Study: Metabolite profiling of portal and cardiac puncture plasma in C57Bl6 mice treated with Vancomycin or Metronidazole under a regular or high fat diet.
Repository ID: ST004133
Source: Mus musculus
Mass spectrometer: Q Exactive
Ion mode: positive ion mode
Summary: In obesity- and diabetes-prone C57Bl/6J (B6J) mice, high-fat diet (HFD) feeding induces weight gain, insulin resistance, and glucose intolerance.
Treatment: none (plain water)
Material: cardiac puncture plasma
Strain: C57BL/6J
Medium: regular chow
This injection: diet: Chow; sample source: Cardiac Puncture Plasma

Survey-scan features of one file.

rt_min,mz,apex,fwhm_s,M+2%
4.67,168.031,3.2e6,2,4
4.68,79.021,2.4e8,1,-
4.69,81.016,4.4e7,1,-
4.69,74.096,4.3e6,4,-
4.71,79.021,2.5e9,2,-
4.72,81.025,7.6e6,2,-
4.74,342.136,2.8e6,4,-
4.74,80.020,3.0e7,5,-
4.75,120.047,4.7e6,14,-
4.76,79.021,3.6e9,5,5
4.76,157.034,3.1e8,6,9
4.77,82.020,4.2e6,11,-
4.77,239.147,3.3e6,11,-
4.79,158.034,4.6e6,9,-
4.79,81.016,1.8e8,5,-
4.80,79.021,3.4e9,2,-
4.80,80.020,2.8e7,3,-
4.82,81.025,6.6e6,2,-
4.83,79.021,3.1e9,3,-
4.84,137.045,3.5e7,1,-
4.84,80.020,2.3e7,3,-
4.88,159.027,1.4e7,6,-
4.88,79.021,2.1e9,2,-
4.88,137.045,1.4e8,2,-
4.91,137.045,1.6e8,4,-
4.92,79.021,1.4e9,3,-
4.92,81.025,3.1e6,2,-
4.93,198.096,2.5e7,9,-
4.93,145.049,3.3e6,9,-
4.95,180.085,9.4e6,9,-
4.95,291.067,3.3e6,3,-
4.97,79.021,7.5e8,2,-
4.97,203.051,4.4e7,9,1
4.97,269.086,2.0e7,5,7
4.99,153.065,4.4e7,3,-
4.99,154.049,3.3e6,4,-
5.01,79.021,4.9e8,2,-
5.01,627.529,1.3e7,3,11
5.04,79.021,4.2e8,3,-
5.05,599.499,3.3e6,3,-
5.05,80.020,3.1e6,1,-
5.06,80.020,2.9e6,2,-
5.08,79.021,3.2e8,2,-
5.09,268.102,3.7e7,5,1
5.13,79.021,2.3e8,2,-
5.17,203.051,7.0e6,7,-
5.17,79.021,1.8e8,3,-
5.19,81.016,1.0e7,6,-
5.21,79.021,1.6e8,2,-
5.22,257.072,4.7e6,8,-
5.23,79.021,1.4e8,1,-
5.27,81.016,6.1e6,15,-
5.29,79.021,1.2e8,2,-
5.32,79.021,1.0e8,1,-
5.38,79.021,9.3e7,3,-
5.42,79.021,8.1e7,2,-
5.44,244.077,5.3e6,5,-
5.46,79.021,7.3e7,1,-
5.47,79.021,6.9e7,1,-
5.48,79.021,6.5e7,1,-
5.49,776.551,5.3e6,3,-
5.51,79.021,5.8e7,1,-
5.52,125.070,4.0e6,4,-
5.52,748.520,5.5e6,3,-
5.55,778.566,3.0e6,3,-
5.56,136.061,7.1e6,4,-
5.56,326.375,3.1e7,3,3
5.56,768.546,4.5e6,4,13
5.56,385.085,2.8e6,4,8
5.58,764.515,9.0e6,3,-
5.58,79.021,4.8e7,3,-
5.60,740.516,3.8e6,3,-
5.61,360.359,7.6e6,3,3
5.62,298.344,8.4e6,3,2
5.64,744.547,5.6e6,3,14
5.65,332.328,3.4e7,3,3
5.68,716.516,4.3e6,3,18
5.71,304.297,7.4e6,3,2
5.75,79.021,4.1e7,3,-
5.78,368.422,3.8e6,3,4
5.80,79.021,3.9e7,2,5
5.80,494.209,1.1e7,9,3
5.84,74.096,2.8e6,1,-
5.84,130.158,3.2e6,3,-
5.85,166.071,3.1e6,4,-
5.86,74.096,2.8e6,1,-
5.87,79.021,3.5e7,2,-
5.91,79.021,3.2e7,3,-
5.92,130.158,3.7e6,5,-
5.92,74.096,3.1e6,3,-
5.94,79.021,3.0e7,1,-
5.94,130.158,3.5e6,1,-
5.94,74.096,3.0e6,2,-
5.95,214.251,1.8e7,3,1
5.95,309.055,6.1e6,4,8
5.98,79.021,3.1e7,5,-
5.98,74.096,3.5e6,3,-
5.99,217.153,7.2e6,5,-
5.99,487.175,3.5e6,3,5
6.00,130.158,8.4e6,2,-
6.01,74.096,3.2e6,2,-
6.02,244.091,6.5e6,5,-
6.02,112.050,5.2e6,5,-
6.02,266.073,4.6e6,3,1
6.03,130.158,6.9e7,1,-
6.05,387.081,1.5e8,3,8
6.05,130.158,1.4e8,1,-
6.06,130.158,1.6e8,2,-
6.06,131.161,1.4e7,3,-
6.07,79.021,2.5e7,1,-
6.08,79.021,2.5e7,1,-
6.09,203.138,1.0e7,3,1
6.10,79.021,2.3e7,6,-
6.11,74.096,3.5e6,6,-
6.12,455.185,5.8e6,3,4
6.12,112.050,5.6e6,5,1
6.14,223.106,3.2e6,4,1
6.17,74.096,3.9e6,3,-
6.17,264.078,3.4e6,3,-
6.18,150.057,4.4e6,4,-
6.20,543.236,3.7e6,3,-
6.22,103.053,4.7e6,2,-
6.22,417.128,3.0e6,4,-
6.23,228.047,3.2e7,4,7
6.23,204.047,6.3e9,4,4
6.23,245.073,1.4e8,5,6
6.23,104.061,1.7e7,4,-
6.24,187.021,9.2e7,4,5
6.24,103.053,4.5e6,2,-
6.25,331.056,1.2e7,3,-
6.25,121.087,4.8e6,4,-
6.25,167.015,4.2e6,4,-
6.26,222.058,6.4e6,3,-
6.26,329.061,1.4e8,3,1
6.26,704.101,4.4e6,3,52
6.26,230.083,2.8e6,3,-
6.26,579.088,5.5e6,2,-
6.28,128.017,1.1e7,2,-
6.28,126.021,2.5e8,3,-
6.28,253.030,3.1e6,3,-
6.29,501.063,3.1e6,2,-
6.29,128.017,1.0e7,2,-
6.30,251.035,3.4e7,3,1
6.30,74.096,3.9e6,2,-
6.30,127.024,5.1e6,4,-
6.30,148.003,8.3e6,5,-
6.31,135.080,8.8e6,2,-
6.31,152.106,3.7e6,3,-
6.33,79.021,1.7e7,1,-
6.33,74.096,5.0e6,3,-
6.33,128.017,4.7e6,2,-
6.34,79.021,1.7e7,2,-
6.34,216.067,7.1e6,3,5
6.36,79.021,1.7e7,2,-
6.38,526.290,5.4e6,3,4
6.39,160.075,1.5e7,3,1
6.39,177.101,8.0e6,3,1
6.39,243.078,1.2e7,5,-
6.40,482.321,7.6e6,3,5
6.40,202.052,2.0e8,4,1
6.40,403.096,1.0e7,3,8
6.40,185.026,6.3e6,4,-
6.40,502.289,3.8e6,3,-
6.41,79.021,1.3e7,2,-
6.42,413.284,2.1e7,3,3
6.42,480.306,3.1e6,3,-
6.43,74.096,4.9e6,5,-
6.45,397.289,5.3e6,3,3
6.45,74.096,5.1e6,3,-
6.45,478.289,5.0e6,3,-
6.47,454.289,8.2e6,3,4
6.48,309.178,1.8e8,3,2
6.48,331.160,9.2e6,4,2
6.50,427.299,1.5e8,7,3
6.50,79.021,1.3e7,5,-
6.52,74.096,5.5e6,2,-
6.53,114.065,6.3e6,1,-
6.54,79.021,1.1e7,2,-
6.54,74.096,5.8e6,1,-
6.55,74.096,5.3e6,3,-
6.57,445.310,1.8e7,5,3
6.57,136.047,7.5e6,3,-
6.57,115.069,5.0e6,3,-
6.58,114.065,1.1e8,3,-
6.58,227.123,8.7e6,3,-
6.58,354.182,5.5e6,3,4
6.60,173.070,3.8e6,3,-
6.64,79.021,6.6e6,1,-
6.65,205.096,2.7e7,3,-
6.65,188.069,1.2e7,3,-
6.65,782.561,1.1e8,3,-
6.66,86.950,3.9e6,3,-
6.66,86.948,2.8e6,2,-
6.66,780.546,2.2e7,3,-
6.67,234.068,4.5e6,3,6
6.67,768.582,3.1e6,3,-
6.68,784.576,5.9e7,4,-
6.70,87.396,5.5e6,2,-
6.70,87.509,3.2e6,3,-
6.70,786.592,1.9e8,3,17
